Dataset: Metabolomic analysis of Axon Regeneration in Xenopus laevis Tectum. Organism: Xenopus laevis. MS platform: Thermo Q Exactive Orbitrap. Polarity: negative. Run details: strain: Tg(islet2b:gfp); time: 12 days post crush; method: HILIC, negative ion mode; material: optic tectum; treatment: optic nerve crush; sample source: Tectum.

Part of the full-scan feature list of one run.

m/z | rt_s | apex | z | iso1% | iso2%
196.9465 | 354 | 1.3e4 | - | - | -
238.9316 | 354 | 8.2e3 | - | - | -
332.9222 | 354 | 6.9e3 | - | - | -
225.0614 | 354 | 3.8e3 | - | - | -
322.8933 | 354 | 3.7e3 | - | - | -
258.9160 | 354 | 3.4e3 | - | - | -
174.9554 | 354 | 2.7e3 | - | - | -
400.9097 | 354 | 2.4e3 | - | - | -
92.0058 | 359 | 7.4e3 | - | - | -
80.9736 | 363 | 1.8e4 | - | - | -
248.9605 | 366 | 3.0e4 | 1 | 6 | -
128.9585 | 366 | 2.6e4 | - | - | -
316.9481 | 366 | 1.1e4 | - | - | -
127.0003 | 366 | 8.2e3 | - | - | -
134.8650 | 366 | 5.3e3 | - | - | -
332.9223 | 366 | 5.1e3 | - | - | -
384.9357 | 366 | 4.8e3 | - | - | -
189.9310 | 366 | 4.4e3 | - | - | -
215.0325 | 366 | 3.8e3 | - | - | -
228.9028 | 366 | 3.3e3 | - | - | -
194.9882 | 366 | 3.3e3 | - | - | -
240.9287 | 366 | 3.2e3 | - | - | -
262.9764 | 366 | 3.2e3 | - | - | -
160.9147 | 366 | 2.5e3 | - | - | -
400.9096 | 366 | 2.4e3 | - | - | -
180.9724 | 367 | 5.2e4 | 1 | 3 | -
172.0873 | 367 | 3.0e4 | - | - | -
102.9556 | 367 | 2.6e4 | - | - | -
162.8383 | 367 | 2.2e4 | - | - | -
92.0058 | 367 | 1.3e4 | - | - | -
170.9435 | 367 | 1.1e4 | - | - | -
238.9316 | 367 | 1.0e4 | - | - | -
196.9465 | 367 | 8.8e3 | - | - | -
264.9347 | 367 | 8.6e3 | - | - | -
170.8701 | 367 | 8.2e3 | - | - | -
164.8354 | 367 | 7.3e3 | - | - | -
89.0232 | 367 | 6.9e3 | - | - | -
93.0067 | 367 | 5.7e3 | - | - | -
92.9268 | 367 | 5.5e3 | - | - | -
134.8639 | 367 | 4.8e3 | - | - | -
172.8672 | 367 | 4.8e3 | - | - | -
118.9297 | 367 | 4.7e3 | - | - | -
218.0933 | 367 | 4.6e3 | - | - | -
82.9529 | 367 | 4.4e3 | - | - | -
157.0110 | 367 | 4.4e3 | - | - | -
258.9160 | 367 | 4.2e3 | - | - | -
254.9058 | 367 | 4.0e3 | - | - | -
172.9406 | 367 | 3.4e3 | - | - | -
186.9176 | 367 | 3.2e3 | - | - | -
94.9238 | 367 | 3.0e3 | - | - | -
326.9036 | 367 | 2.6e3 | - | - | -
162.8383 | 376 | 3.3e4 | - | - | -
160.8413 | 376 | 3.1e4 | - | - | -
164.8354 | 376 | 1.0e4 | - | - | -
132.8669 | 376 | 1.0e4 | - | - | -
172.8672 | 376 | 6.5e3 | - | - | -
258.9161 | 376 | 5.9e3 | - | - | -
134.8639 | 376 | 5.9e3 | - | - | -
262.9764 | 376 | 2.3e3 | - | - | -
196.0723 | 378 | 1.8e4 | - | - | -
170.9435 | 378 | 7.8e3 | - | - | -
180.8990 | 378 | 4.6e3 | - | - | -
180.9724 | 379 | 2.7e4 | - | - | -
316.9481 | 379 | 6.4e3 | - | - | -
180.9725 | 385 | 4.0e4 | - | - | -
196.0723 | 385 | 2.3e4 | 1 | 10 | -
248.9606 | 385 | 2.1e4 | - | - | -
102.9557 | 385 | 1.2e4 | - | - | -
170.9435 | 385 | 1.1e4 | - | - | -
190.9280 | 385 | 9.2e3 | - | - | -
170.8701 | 385 | 9.0e3 | - | - | -
238.9317 | 385 | 7.6e3 | - | - | -
104.9527 | 385 | 5.1e3 | - | - | -
264.0605 | 385 | 4.9e3 | - | - | -
82.9707 | 385 | 4.9e3 | - | - | -
157.0110 | 385 | 3.9e3 | - | - | -
240.9287 | 385 | 3.4e3 | - | - | -
129.9748 | 385 | 3.0e3 | - | - | -
172.0873 | 386 | 3.5e4 | - | - | -
316.9481 | 386 | 8.8e3 | - | - | -
134.8639 | 386 | 6.2e3 | - | - | -
127.0003 | 386 | 5.4e3 | - | - | -
306.9195 | 386 | 4.1e3 | - | - | -
384.9359 | 386 | 3.6e3 | - | - | -
180.9724 | 389 | 3.8e4 | - | - | -
105.0182 | 389 | 4.9e3 | - | - | -
196.9466 | 389 | 4.9e3 | - | - | -
180.8990 | 390 | 5.0e3 | - | - | -
105.0182 | 396 | 7.5e3 | - | - | -
158.9903 | 396 | 2.6e3 | - | - | -
162.8383 | 397 | 4.5e4 | 1 | 2 | -
160.8413 | 397 | 4.3e4 | - | - | -
80.9736 | 397 | 3.1e4 | - | - | -
132.8669 | 397 | 1.4e4 | - | - | -
104.9527 | 397 | 6.6e3 | - | - | -
82.9529 | 397 | 5.8e3 | - | - | -
158.8459 | 397 | 2.8e3 | - | - | -
137.0082 | 399 | 3.1e3 | - | - | -
215.0325 | 401 | 4.8e3 | - | - | -
92.9268 | 403 | 3.0e3 | - | - | -
91.0023 | 404 | 3.5e4 | - | - | -
160.8413 | 407 | 3.6e4 | - | - | -
128.9585 | 411 | 1.5e4 | - | - | -
164.8354 | 411 | 1.4e4 | - | - | -
190.9279 | 411 | 1.0e4 | - | - | -
80.9736 | 412 | 5.6e4 | - | - | -
160.8412 | 412 | 4.8e4 | - | - | -
180.9724 | 412 | 2.9e4 | - | - | -
102.9557 | 412 | 2.3e4 | - | - | -
92.0058 | 412 | 1.4e4 | - | - | -
105.0182 | 412 | 1.3e4 | - | - | -
89.0232 | 412 | 7.6e3 | - | - | -
92.9268 | 412 | 7.5e3 | - | - | -
93.0067 | 412 | 5.6e3 | - | - | -
180.8990 | 412 | 5.0e3 | - | - | -
94.9239 | 412 | 4.9e3 | - | - | -
158.8458 | 412 | 3.2e3 | - | - | -
135.0289 | 412 | 2.3e3 | - | - | -
134.8639 | 414 | 8.7e3 | - | - | -
80.9736 | 417 | 2.5e4 | - | - | -
132.8669 | 417 | 2.1e4 | - | - | -
210.0615 | 417 | 7.1e3 | - | - | -
189.9310 | 417 | 5.5e3 | - | - | -
173.0907 | 417 | 4.8e3 | - | - | -
160.9147 | 417 | 4.2e3 | - | - | -
172.9406 | 417 | 4.1e3 | - | - | -
240.9287 | 417 | 3.9e3 | - | - | -
230.8998 | 417 | 3.6e3 | - | - | -
208.9342 | 417 | 3.2e3 | - | - | -
119.9459 | 417 | 2.2e3 | - | - | -
296.8906 | 417 | 2.2e3 | - | - | -
164.8354 | 420 | 1.5e4 | - | - | -
136.8610 | 420 | 2.8e3 | - | - | -
180.9724 | 424 | 5.1e4 | - | - | -
248.9605 | 424 | 2.7e4 | - | - | -
132.8669 | 424 | 2.6e4 | - | - | -
316.9482 | 424 | 1.2e4 | - | - | -
238.9316 | 424 | 9.8e3 | - | - | -
134.8649 | 424 | 9.1e3 | - | - | -
180.8990 | 424 | 7.0e3 | - | - | -
137.0082 | 424 | 6.7e3 | - | - | -
136.8621 | 424 | 6.4e3 | - | - | -
196.9465 | 424 | 6.3e3 | - | - | -
258.9161 | 424 | 6.0e3 | - | - | -
264.9347 | 424 | 6.0e3 | - | - | -
174.9554 | 424 | 5.6e3 | - | - | -
127.0002 | 424 | 5.2e3 | - | - | -
158.8459 | 424 | 4.9e3 | - | - | -
384.9359 | 424 | 4.7e3 | - | - | -
332.9222 | 424 | 4.3e3 | - | - | -
126.8800 | 424 | 4.1e3 | - | - | -
228.9028 | 424 | 3.6e3 | - | - | -
166.8324 | 424 | 3.5e3 | - | - | -
326.9037 | 424 | 3.4e3 | - | - | -
257.9192 | 424 | 2.9e3 | - | - | -
374.9070 | 424 | 2.7e3 | - | - | -
254.9057 | 424 | 2.6e3 | - | - | -
330.9639 | 424 | 2.5e3 | - | - | -
182.8961 | 424 | 2.4e3 | - | - | -
150.9407 | 424 | 2.3e3 | - | - | -
114.9888 | 424 | 2.3e3 | - | - | -
128.9585 | 425 | 2.0e4 | - | - | -
208.0643 | 425 | 1.9e4 | - | - | -
170.8701 | 425 | 1.5e4 | - | - | -
134.8639 | 425 | 1.4e4 | - | - | -
170.9435 | 425 | 1.3e4 | - | - | -
172.8672 | 425 | 8.7e3 | - | - | -
248.8871 | 425 | 3.4e3 | - | - | -
146.9377 | 425 | 3.4e3 | - | - | -
118.9297 | 425 | 3.1e3 | - | - | -
80.9736 | 426 | 2.7e4 | - | - | -
82.9707 | 426 | 1.1e4 | - | - | -
105.0182 | 426 | 5.9e3 | - | - | -
89.0232 | 426 | 4.0e3 | - | - | -
172.0873 | 432 | 4.1e4 | 1 | 10 | -
316.9482 | 432 | 7.5e3 | - | - | -
137.0081 | 432 | 4.8e3 | - | - | -
332.9223 | 432 | 2.7e3 | - | - | -
256.0496 | 432 | 2.3e3 | - | - | -
132.8669 | 433 | 2.4e4 | - | - | -
248.9606 | 433 | 2.0e4 | - | - | -
208.0644 | 433 | 1.7e4 | - | - | -
170.8701 | 433 | 1.5e4 | - | - | -
190.9280 | 433 | 1.5e4 | - | - | -
128.9586 | 433 | 1.4e4 | - | - | -
172.8672 | 433 | 1.0e4 | - | - | -
170.9436 | 433 | 9.8e3 | - | - | -
238.9317 | 433 | 8.7e3 | - | - | -
180.8991 | 433 | 6.4e3 | - | - | -
158.8459 | 433 | 6.3e3 | - | - | -
258.9161 | 433 | 6.1e3 | - | - | -
210.0614 | 433 | 6.1e3 | - | - | -
174.9555 | 433 | 6.1e3 | - | - | -
189.9311 | 433 | 5.5e3 | - | - | -
264.9347 | 433 | 4.8e3 | - | - | -
104.9527 | 433 | 4.2e3 | - | - | -
218.0933 | 433 | 3.6e3 | - | - | -
129.9748 | 433 | 3.5e3 | - | - | -
166.8324 | 433 | 3.5e3 | - | - | -
146.9378 | 433 | 3.3e3 | - | - | -
326.9037 | 433 | 3.2e3 | - | - | -
248.8872 | 433 | 3.0e3 | - | - | -
118.9297 | 433 | 2.8e3 | - | - | -
182.8960 | 433 | 2.7e3 | - | - | -
134.8638 | 434 | 8.8e3 | - | - | -
87.7221 | 436 | 2.3e3 | - | - | -
80.9736 | 440 | 3.4e4 | - | - | -
164.8354 | 440 | 2.5e4 | - | - | -
132.8668 | 440 | 2.1e4 | - | - | -
190.9279 | 440 | 1.7e4 | - | - | -
170.8701 | 440 | 1.4e4 | - | - | -
128.9586 | 440 | 1.2e4 | - | - | -
218.0933 | 440 | 5.2e3 | - | - | -
258.9160 | 442 | 5.9e3 | - | - | -
172.8672 | 443 | 8.1e3 | - | - | -
158.8459 | 443 | 5.5e3 | - | - | -
132.8669 | 448 | 4.8e4 | - | - | -
190.9279 | 448 | 3.5e4 | - | - | -
134.8639 | 448 | 3.3e4 | - | - | -
170.8701 | 448 | 3.2e4 | - | - | -
208.0643 | 448 | 3.2e4 | - | - | -
128.9585 | 448 | 2.9e4 | - | - | -
248.9605 | 448 | 2.8e4 | - | - | -
170.9435 | 448 | 1.9e4 | - | - | -
172.8672 | 448 | 1.7e4 | - | - | -
180.8990 | 448 | 1.5e4 | - | - | -
158.8459 | 448 | 1.4e4 | - | - | -
238.9317 | 448 | 1.4e4 | - | - | -
316.9482 | 448 | 1.2e4 | - | - | -
258.9161 | 448 | 1.2e4 | - | - | -
136.8620 | 448 | 1.1e4 | - | - | -
210.0614 | 448 | 1.1e4 | - | - | -
189.9310 | 448 | 9.4e3 | - | - | -
174.9554 | 448 | 8.7e3 | - | - | -
196.9465 | 448 | 7.6e3 | - | - | -
264.9347 | 448 | 7.5e3 | - | - | -
218.0933 | 448 | 7.3e3 | - | - | -
113.9878 | 448 | 6.0e3 | - | - | -
129.9748 | 448 | 5.8e3 | - | - | -
248.8871 | 448 | 5.3e3 | - | - | -
306.9194 | 448 | 3.5e3 | - | - | -
157.0110 | 448 | 3.3e3 | - | - | -
242.9435 | 448 | 3.1e3 | - | - | -
119.9459 | 448 | 2.7e3 | - | - | -
296.8905 | 448 | 2.3e3 | - | - | -
102.9557 | 452 | 1.1e4 | - | - | -
134.8638 | 455 | 6.7e3 | - | - | -
164.8354 | 456 | 3.5e4 | - | - | -
190.9279 | 456 | 1.6e4 | - | - | -
128.9585 | 456 | 1.1e4 | - | - | -
238.9317 | 456 | 7.2e3 | - | - | -
136.8621 | 456 | 6.6e3 | - | - | -
384.9358 | 456 | 4.1e3 | - | - | -
137.0082 | 456 | 3.8e3 | - | - | -
166.8324 | 456 | 3.8e3 | - | - | -
126.8799 | 456 | 3.6e3 | - | - | -
204.9437 | 456 | 2.8e3 | - | - | -
118.9297 | 456 | 2.6e3 | - | - | -
179.9021 | 456 | 2.4e3 | - | - | -
258.9161 | 459 | 7.5e3 | - | - | -
105.0182 | 459 | 5.6e3 | - | - | -
158.9902 | 459 | 2.6e3 | - | - | -
82.9706 | 460 | 9.4e3 | - | - | -
80.9736 | 462 | 4.0e4 | - | - | -
172.0873 | 462 | 3.8e4 | 1 | 11 | -
208.0643 | 462 | 2.0e4 | - | - | -
132.8668 | 462 | 2.0e4 | - | - | -
248.9605 | 462 | 1.6e4 | - | - | -
134.8651 | 462 | 9.9e3 | - | - | -
92.0058 | 462 | 9.5e3 | - | - | -
210.0614 | 462 | 8.2e3 | - | - | -
82.9529 | 462 | 7.9e3 | - | - | -
92.9268 | 462 | 4.9e3 | - | - | -
174.9554 | 462 | 4.5e3 | - | - | -
84.9499 | 462 | 3.6e3 | - | - | -
93.0067 | 462 | 3.2e3 | - | - | -
89.0232 | 462 | 3.0e3 | - | - | -
163.8388 | 462 | 2.5e3 | - | - | -
172.0873 | 468 | 4.8e4 | - | - | -
132.8669 | 468 | 2.7e4 | - | - | -
332.9223 | 468 | 2.5e3 | - | - | -
129.9748 | 470 | 3.6e3 | - | - | -
80.9736 | 472 | 6.0e4 | - | - | -
164.8354 | 472 | 5.4e4 | - | - | -
180.9724 | 472 | 4.3e4 | - | - | -
102.9557 | 472 | 2.9e4 | - | - | -
190.9279 | 472 | 2.6e4 | - | - | -
208.0643 | 472 | 2.6e4 | 1 | 10 | -
170.8701 | 472 | 2.3e4 | - | - | -
82.9707 | 472 | 2.0e4 | - | - | -
92.0058 | 472 | 1.8e4 | - | - | -
248.9605 | 472 | 1.7e4 | - | - | -
172.8672 | 472 | 1.6e4 | - | - | -
82.9529 | 472 | 1.3e4 | - | - | -
104.9527 | 472 | 9.3e3 | - | - | -
189.9310 | 472 | 8.5e3 | - | - | -
238.9316 | 472 | 7.5e3 | - | - | -
218.0932 | 472 | 6.7e3 | - | - | -
316.9481 | 472 | 6.5e3 | - | - | -
137.0082 | 472 | 6.0e3 | - | - | -
174.9554 | 472 | 5.7e3 | - | - | -
248.8871 | 472 | 5.4e3 | - | - | -
173.0907 | 472 | 5.3e3 | - | - | -
196.9465 | 472 | 5.2e3 | - | - | -
235.0836 | 472 | 4.3e3 | - | - | -
118.9297 | 472 | 3.7e3 | - | - | -
204.9438 | 472 | 3.6e3 | - | - | -
172.9406 | 472 | 3.5e3 | - | - | -
158.9905 | 472 | 2.6e3 | - | - | -
789.4924 | 476 | 2.3e3 | - | - | -
112.9845 | 484 | 4.9e4 | - | - | -
102.9555 | 484 | 3.5e3 | - | - | -
134.8635 | 484 | 3.4e3 | - | - | -
180.9724 | 485 | 3.1e4 | - | - | -
96.9589 | 485 | 8.1e3 | - | - | -
132.8668 | 486 | 2.5e4 | - | - | -
190.9279 | 486 | 1.6e4 | - | - | -
238.9316 | 486 | 9.8e3 | - | - | -
136.8621 | 486 | 8.6e3 | - | - | -
164.9467 | 486 | 6.4e3 | - | - | -
172.9406 | 486 | 4.1e3 | - | - | -
174.8642 | 486 | 2.8e3 | - | - | -
169.8732 | 486 | 2.7e3 | - | - | -
91.0010 | 486 | 2.3e3 | - | - | -
134.8650 | 490 | 1.3e4 | - | - | -
154.9179 | 490 | 5.3e3 | - | - | -
257.9191 | 490 | 3.0e3 | - | - | -
118.9297 | 490 | 2.7e3 | - | - | -
80.9736 | 492 | 5.7e4 | - | - | -
105.0181 | 492 | 2.2e4 | - | - | -
82.9706 | 492 | 2.2e4 | - | - | -
82.9529 | 492 | 1.1e4 | - | - | -
92.9268 | 492 | 7.9e3 | - | - | -
218.0932 | 492 | 6.1e3 | - | - | -
235.0835 | 492 | 5.4e3 | - | - | -
196.9465 | 492 | 4.9e3 | - | - | -
137.0082 | 492 | 4.6e3 | - | - | -
94.9238 | 492 | 4.6e3 | - | - | -
91.0040 | 492 | 4.6e3 | - | - | -
89.0231 | 492 | 4.2e3 | - | - | -
84.9499 | 492 | 4.1e3 | - | - | -
248.8871 | 492 | 3.4e3 | - | - | -
326.9037 | 492 | 3.2e3 | - | - | -
187.8604 | 492 | 2.5e3 | - | - | -
172.0873 | 493 | 6.0e4 | 1 | 10 | -
180.9724 | 493 | 4.5e4 | - | - | -
208.0643 | 493 | 3.0e4 | 1 | 14 | 33
102.9556 | 493 | 2.5e4 | - | - | -
170.8701 | 493 | 2.1e4 | - | - | -
134.8639 | 493 | 2.1e4 | - | - | -
208.9342 | 493 | 1.1e4 | - | - | -
174.9554 | 493 | 9.8e3 | - | - | -
180.8990 | 493 | 8.8e3 | - | - | -
166.8324 | 493 | 7.6e3 | - | - | -
189.9310 | 493 | 7.0e3 | - | - | -
264.9347 | 493 | 4.4e3 | - | - | -
136.8609 | 493 | 3.5e3 | - | - | -
384.9358 | 493 | 3.3e3 | - | - | -
170.8326 | 493 | 3.2e3 | - | - | -
210.9313 | 493 | 3.2e3 | - | - | -
179.9021 | 493 | 3.0e3 | - | - | -
256.0496 | 493 | 2.6e3 | - | - | -
215.0325 | 493 | 2.4e3 | - | - | -
128.8770 | 493 | 2.4e3 | - | - | -
222.9059 | 493 | 2.4e3 | - | - | -
188.9712 | 493 | 2.3e3 | - | - | -
316.9481 | 495 | 8.2e3 | - | - | -
248.9606 | 496 | 1.9e4 | - | - | -
194.9882 | 496 | 2.3e3 | - | - | -
80.9736 | 500 | 6.0e4 | - | - | -
164.8354 | 500 | 5.7e4 | - | - | -
172.0873 | 500 | 5.2e4 | - | - | -
208.0643 | 500 | 3.2e4 | - | - | -
190.9279 | 500 | 2.0e4 | - | - | -
170.9435 | 500 | 1.6e4 | - | - | -
210.0614 | 500 | 1.0e4 | - | - | -
235.0836 | 500 | 4.3e3 | - | - | -
158.9903 | 500 | 4.0e3 | - | - | -
180.9724 | 501 | 4.6e4 | - | - | -
248.9606 | 501 | 1.9e4 | - | - | -
134.8638 | 501 | 1.9e4 | - | - | -
174.9554 | 501 | 1.1e4 | - | - | -
316.9481 | 501 | 8.6e3 | - | - | -
238.9316 | 501 | 7.9e3 | - | - | -
127.0003 | 501 | 4.8e3 | - | - | -
160.8412 | 505 | 1.6e4 | - | - | -
162.8383 | 505 | 1.5e4 | - | - | -
160.8412 | 509 | 1.6e4 | - | - | -
82.9706 | 509 | 5.5e3 | - | - | -
162.8383 | 510 | 2.3e4 | - | - | -
164.8354 | 510 | 8.7e3 | - | - | -
160.8412 | 514 | 1.6e4 | - | - | -
80.9736 | 517 | 2.3e4 | - | - | -
82.9529 | 517 | 4.2e3 | - | - | -
180.9724 | 520 | 1.8e4 | 1 | 9 | -
208.9342 | 520 | 6.2e3 | - | - | -
119.9459 | 520 | 3.3e3 | - | - | -
172.0873 | 521 | 5.0e4 | 1 | 8 | -
132.8668 | 521 | 2.5e4 | - | - | -
208.0643 | 521 | 2.3e4 | 1 | 11 | 28
